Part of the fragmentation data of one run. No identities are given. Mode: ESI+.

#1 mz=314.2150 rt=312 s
158.0618 <180>, 175.0615 <966>, 176.0687 <137>, 186.0556 <147>, 188.0728 <249>, 189.0777 <175>, 245.1077 <218>, 263.1215 <116>, 312.2318 <253>, 314.2167 <999>

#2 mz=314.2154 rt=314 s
146.0549 <120>, 172.0814 <104>, 174.0526 <100>, 175.0641 <341>, 186.0550 <126>, 188.0699 <132>, 189.0775 <255>, 228.1059 <92>, 245.1050 <160>, 314.2181 <999>

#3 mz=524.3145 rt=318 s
85.0262 <55>, 147.0648 <71>, 153.1267 <112>, 187.0601 <125>, 211.1302 <517>, 227.0922 <54>, 357.1896 <847>, 358.1871 <72>, 381.2616 <999>, 382.2579 <83>

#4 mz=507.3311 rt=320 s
83.0874 <76>, 93.0674 <53>, 107.0847 <44>, 135.1180 <318>, 136.1218 <72>, 153.1273 <786>, 154.1288 <127>, 171.1374 <496>, 172.1425 <93>, 507.3300 <999>

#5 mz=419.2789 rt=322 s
171.0688 <63>, 201.1043 <61>, 279.1328 <73>, 289.0247 <48>, 290.0361 <68>, 419.2768 <999>

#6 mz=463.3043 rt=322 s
188.0620 <95>, 215.0790 <105>, 289.1358 <75>, 337.1413 <68>, 378.1966 <78>, 398.3162 <75>, 425.7956 <115>, 463.3023 <999>

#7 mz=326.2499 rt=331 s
98.9818 <52>, 130.0699 <58>, 159.0681 <180>, 172.0785 <154>, 184.0764 <180>, 185.0759 <78>, 186.0876 <71>, 203.0165 <48>, 204.0987 <50>, 326.2495 <999>

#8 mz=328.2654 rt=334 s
159.0714 <200>, 160.0711 <75>, 172.0772 <348>, 173.0853 <77>, 179.2085 <65>, 184.0726 <251>, 274.1283 <75>, 313.1341 <88>, 326.2482 <761>, 328.2649 <999>

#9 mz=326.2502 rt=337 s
156.0726 <36>, 159.0689 <210>, 168.0792 <72>, 172.0755 <153>, 173.0813 <42>, 184.0772 <401>, 185.0825 <153>, 186.0890 <110>, 207.0323 <31>, 326.2494 <999>

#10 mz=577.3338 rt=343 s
215.1260 <82>, 233.1165 <111>, 243.1232 <78>, 261.1470 <389>, 379.1691 <999>, 380.1831 <121>, 381.1656 <78>, 407.2030 <274>, 408.2071 <111>, 575.3997 <144>

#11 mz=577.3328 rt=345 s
234.1140 <81>, 304.8882 <67>, 310.2204 <70>, 379.1672 <999>, 380.1819 <126>, 393.2191 <89>, 407.2029 <266>, 408.2115 <110>, 412.1878 <89>, 575.4151 <67>

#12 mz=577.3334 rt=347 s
104.9933 <143>, 215.0905 <81>, 233.1133 <171>, 379.1700 <999>, 380.0831 <65>, 380.1819 <217>, 407.1954 <375>, 408.2237 <93>, 409.2160 <71>, 575.3947 <65>

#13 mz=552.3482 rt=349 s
169.0449 <145>, 181.1640 <65>, 187.0581 <77>, 211.1302 <497>, 239.1590 <245>, 270.1855 <115>, 357.1895 <807>, 385.2180 <429>, 407.2838 <73>, 409.2903 <999>

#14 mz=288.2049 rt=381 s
146.0612 <86>, 175.0625 <306>, 184.0884 <63>, 186.0572 <241>, 187.0668 <65>, 201.0719 <63>, 272.2027 <67>, 273.2177 <65>, 286.1847 <519>, 288.2010 <999>

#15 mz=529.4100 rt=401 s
123.0991 <480>, 197.9701 <720>, 211.0865 <999>, 261.1766 <440>, 397.2341 <440>, 461.3005 <300>

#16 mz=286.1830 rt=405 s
146.0597 <409>, 147.0721 <182>, 173.0839 <171>, 174.0527 <177>, 175.0652 <911>, 186.0538 <999>, 187.0667 <304>, 188.0768 <425>, 202.0849 <281>, 286.1841 <955>

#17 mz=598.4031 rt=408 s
226.9519 <72>, 298.2004 <75>, 301.2479 <66>, 314.1987 <66>, 342.3344 <69>, 425.3616 <66>, 523.2833 <80>, 552.4180 <83>, 596.2889 <637>, 598.3981 <999>

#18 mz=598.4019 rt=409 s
133.0894 <55>, 188.0969 <65>, 200.1021 <60>, 260.1689 <54>, 314.2109 <104>, 345.1943 <77>, 375.2148 <65>, 497.2763 <76>, 596.2925 <999>, 598.4034 <594>

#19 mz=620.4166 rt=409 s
125.0592 <55>, 180.1058 <43>, 223.0507 <82>, 232.0893 <67>, 243.1427 <59>, 351.2608 <43>, 377.2053 <41>, 378.2212 <59>, 456.3266 <55>, 620.4142 <999>

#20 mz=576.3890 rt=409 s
264.1838 <114>, 271.1920 <63>, 288.1935 <87>, 371.1758 <65>, 466.8028 <110>, 533.3249 <85>, 537.3185 <80>, 538.3063 <87>, 542.1287 <78>, 576.3926 <999>

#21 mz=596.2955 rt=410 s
133.0894 <76>, 171.0520 <47>, 260.1751 <48>, 272.2007 <47>, 300.2197 <50>, 327.1184 <85>, 400.2521 <57>, 441.2612 <54>, 498.3043 <52>, 596.2976 <999>

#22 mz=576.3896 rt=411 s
117.0167 <55>, 147.1184 <48>, 226.9517 <173>, 289.1898 <44>, 388.1030 <44>, 537.3157 <46>, 539.2975 <67>, 576.3901 <999>

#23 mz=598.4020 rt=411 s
124.0774 <47>, 158.9603 <42>, 226.9552 <51>, 250.1803 <61>, 334.1748 <55>, 412.8601 <47>, 487.3235 <61>, 567.2886 <71>, 596.2911 <366>, 598.4013 <999>

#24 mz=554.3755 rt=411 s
90.9806 <77>, 162.9389 <60>, 176.0652 <154>, 239.1239 <88>, 240.1205 <60>, 298.9178 <63>, 313.1795 <66>, 341.3324 <104>, 551.3919 <63>, 554.3732 <999>

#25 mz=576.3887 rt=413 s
169.0736 <46>, 203.0978 <48>, 242.9935 <41>, 331.1636 <46>, 375.0789 <36>, 440.9622 <71>, 445.1888 <37>, 533.3337 <68>, 543.2571 <48>, 576.3909 <999>

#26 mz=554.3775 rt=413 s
313.2810 <723>, 329.2408 <930>, 371.3845 <930>, 497.2518 <999>, 551.3922 <964>, 551.6839 <654>, 552.3969 <586>

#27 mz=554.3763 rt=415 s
274.1078 <32>, 286.1737 <49>, 391.9430 <35>, 451.3704 <23>, 465.2070 <28>, 506.0468 <33>, 551.6246 <55>, 552.3900 <26>, 552.6235 <25>, 554.3741 <999>

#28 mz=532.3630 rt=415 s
159.0650 <40>, 188.0926 <49>, 223.1366 <54>, 249.1331 <32>, 254.0875 <41>, 271.2238 <42>, 329.2365 <55>, 330.2598 <48>, 530.4089 <33>, 532.3636 <999>

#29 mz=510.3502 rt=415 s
107.0872 <76>, 170.0948 <86>, 214.1173 <67>, 233.1103 <76>, 271.2133 <67>, 278.2178 <72>, 313.2927 <64>, 481.2501 <67>, 507.3465 <111>, 510.3450 <999>

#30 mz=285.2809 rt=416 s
130.0730 <187>, 133.0527 <205>, 147.0645 <245>, 175.0642 <999>, 176.0699 <175>, 186.0563 <999>, 188.0719 <403>, 200.0759 <263>, 202.0637 <339>, 229.8130 <263>

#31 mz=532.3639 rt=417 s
135.1193 <80>, 173.1258 <65>, 195.0934 <63>, 245.1746 <63>, 311.2536 <45>, 316.2214 <47>, 329.2462 <161>, 385.3204 <76>, 430.2793 <54>, 532.3675 <999>

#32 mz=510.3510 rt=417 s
228.1152 <74>, 259.1622 <65>, 260.0764 <54>, 279.1966 <99>, 292.2766 <83>, 427.4807 <101>, 480.3970 <56>, 508.3720 <54>, 508.7098 <31>, 510.3492 <999>

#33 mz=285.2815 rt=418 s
174.0575 <136>, 175.0654 <142>, 176.0653 <127>, 184.0750 <106>, 186.0548 <999>, 187.0640 <139>, 188.0796 <97>, 200.0750 <145>, 201.0771 <160>, 202.0851 <94>

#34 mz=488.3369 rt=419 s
90.9820 <95>, 273.1687 <99>, 359.2981 <99>, 362.2107 <194>, 363.1859 <83>, 411.1646 <79>, 421.2690 <107>, 449.2862 <127>, 488.3362 <999>

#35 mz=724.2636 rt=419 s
333.0385 <44>, 415.1028 <53>, 627.1708 <39>, 667.1975 <103>, 669.2073 <46>, 683.2314 <999>, 684.2332 <195>, 685.2277 <417>, 686.2333 <71>, 722.3583 <45>

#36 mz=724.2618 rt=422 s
241.1964 <121>, 359.0439 <94>, 399.0717 <80>, 667.2043 <152>, 669.1913 <89>, 683.2267 <999>, 684.2366 <334>, 685.2275 <330>, 686.2256 <166>, 722.3516 <145>

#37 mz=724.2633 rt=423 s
333.0312 <51>, 359.0468 <74>, 415.1116 <85>, 667.2017 <258>, 668.2061 <48>, 669.2033 <57>, 683.2346 <999>, 684.2392 <293>, 685.2307 <517>, 686.2305 <95>

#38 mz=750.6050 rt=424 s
164.0477 <98>, 189.0162 <90>, 284.2255 <84>, 287.1776 <95>, 301.1333 <209>, 330.2485 <81>, 413.2687 <999>, 414.2704 <290>, 528.5612 <95>, 604.7980 <117>

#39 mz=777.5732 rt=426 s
216.9251 <149>, 226.9525 <134>, 230.9261 <112>, 288.1511 <134>, 304.1432 <108>, 393.2953 <112>, 439.3037 <149>, 441.3172 <138>, 443.3337 <205>, 777.5725 <999>

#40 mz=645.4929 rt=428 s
158.9604 <79>, 202.9344 <49>, 260.1585 <42>, 314.2410 <59>, 330.1670 <50>, 366.9023 <47>, 369.2626 <42>, 579.7913 <49>, 602.9801 <77>, 645.4890 <999>

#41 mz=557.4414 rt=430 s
83.0871 <37>, 314.2971 <34>, 338.2420 <26>, 352.3006 <33>, 378.2829 <26>, 517.4084 <36>, 554.2574 <39>, 554.8771 <50>, 555.3792 <29>, 557.4379 <999>

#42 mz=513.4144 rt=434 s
132.9864 <64>, 182.0872 <45>, 250.8764 <34>, 256.2662 <28>, 260.1688 <176>, 286.2597 <31>, 497.3797 <45>, 513.4117 <999>

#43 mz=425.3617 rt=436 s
184.9287 <27>, 254.0779 <30>, 301.1491 <28>, 302.2231 <37>, 342.2763 <33>, 386.1853 <33>, 393.2810 <29>, 407.2995 <48>, 423.3243 <451>, 425.3623 <999>

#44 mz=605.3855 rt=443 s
537.4005 <999>, 537.7771 <62>, 538.4031 <174>, 539.4035 <205>, 539.7745 <34>, 540.3723 <39>, 602.4826 <52>

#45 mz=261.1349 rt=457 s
129.0608 <252>, 130.0693 <185>, 146.0608 <277>, 147.0914 <369>, 149.0728 <252>, 175.0665 <999>, 176.0648 <227>, 177.0643 <193>, 188.0696 <781>, 189.0768 <210>

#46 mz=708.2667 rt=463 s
315.0491 <82>, 317.0403 <79>, 333.0583 <112>, 383.0785 <120>, 651.2027 <107>, 653.1937 <86>, 667.2336 <999>, 668.2363 <486>, 669.2288 <510>, 670.2319 <130>

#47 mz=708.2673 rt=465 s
299.0256 <169>, 301.0166 <95>, 317.0333 <80>, 383.0769 <99>, 461.0635 <87>, 651.2015 <210>, 667.2352 <999>, 668.2368 <437>, 669.2263 <387>, 670.2336 <133>

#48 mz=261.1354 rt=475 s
146.0583 <684>, 158.0606 <182>, 162.0605 <244>, 168.1375 <196>, 175.0631 <999>, 176.0643 <251>, 186.0992 <189>, 188.0717 <580>, 232.1851 <196>, 261.1365 <223>

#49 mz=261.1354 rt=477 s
146.0593 <90>, 147.0684 <244>, 174.0474 <122>, 175.0569 <999>, 176.0630 <201>, 187.1166 <138>, 188.0620 <126>, 189.0781 <134>

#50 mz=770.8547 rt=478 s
90.9810 <53>, 158.9605 <137>, 226.9485 <999>, 288.1898 <46>, 294.9269 <74>, 362.9184 <148>, 430.9086 <72>, 602.3306 <36>, 614.4208 <42>

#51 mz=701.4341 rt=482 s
158.9682 <274>, 226.9540 <999>, 230.9349 <58>, 260.1742 <97>, 294.9565 <68>, 312.2888 <68>, 362.9323 <63>, 636.4744 <73>, 641.5986 <78>, 701.4359 <119>

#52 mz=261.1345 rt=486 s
106.0668 <264>, 130.0693 <192>, 146.0530 <232>, 147.0671 <408>, 172.0785 <272>, 175.0579 <999>, 176.0705 <320>, 189.0767 <176>, 245.1039 <232>, 259.1717 <200>

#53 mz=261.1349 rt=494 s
147.0662 <488>, 148.0634 <145>, 159.0686 <191>, 162.0615 <229>, 175.0655 <847>, 188.0702 <999>, 190.0868 <221>, 200.0752 <183>, 244.1777 <236>, 246.1339 <206>

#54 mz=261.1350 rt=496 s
104.0489 <190>, 146.0697 <154>, 147.0693 <138>, 159.0685 <261>, 172.0800 <200>, 175.0629 <999>, 176.0663 <231>, 188.0671 <272>, 189.0872 <277>, 190.0877 <154>

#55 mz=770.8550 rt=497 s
90.9766 <150>, 158.9665 <156>, 195.0055 <72>, 226.9520 <999>, 294.9399 <267>, 362.9180 <241>, 430.9091 <91>, 450.9395 <130>, 476.8717 <68>, 553.5154 <91>

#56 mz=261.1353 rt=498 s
146.0621 <566>, 147.0684 <286>, 175.0644 <999>, 188.0671 <475>, 189.0785 <238>, 190.0847 <140>, 200.1214 <398>

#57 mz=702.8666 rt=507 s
90.9769 <95>, 158.9610 <158>, 226.9512 <999>, 294.9308 <56>, 362.9309 <139>, 430.9085 <50>

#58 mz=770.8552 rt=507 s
90.9766 <117>, 158.9642 <121>, 226.9512 <999>, 227.9588 <78>, 232.0992 <33>, 294.9360 <76>, 362.9257 <281>, 430.9089 <133>, 504.4421 <35>, 567.9119 <32>

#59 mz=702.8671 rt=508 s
90.9756 <50>, 158.9646 <169>, 226.9531 <999>, 227.9574 <31>, 362.9268 <132>, 363.9180 <34>, 430.9065 <36>, 431.9350 <34>

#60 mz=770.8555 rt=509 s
90.9779 <98>, 158.9646 <229>, 160.1364 <85>, 226.0412 <54>, 226.9532 <999>, 227.9619 <78>, 294.9367 <100>, 362.9252 <297>, 430.9155 <209>, 498.8993 <63>

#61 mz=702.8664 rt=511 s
90.9747 <67>, 158.9671 <169>, 176.9724 <47>, 226.9524 <999>, 294.9323 <120>, 311.3340 <65>, 362.9299 <263>, 430.9183 <94>, 489.4533 <47>

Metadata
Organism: Pseudomonas aeruginosa
Acquired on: microTOF LC
Study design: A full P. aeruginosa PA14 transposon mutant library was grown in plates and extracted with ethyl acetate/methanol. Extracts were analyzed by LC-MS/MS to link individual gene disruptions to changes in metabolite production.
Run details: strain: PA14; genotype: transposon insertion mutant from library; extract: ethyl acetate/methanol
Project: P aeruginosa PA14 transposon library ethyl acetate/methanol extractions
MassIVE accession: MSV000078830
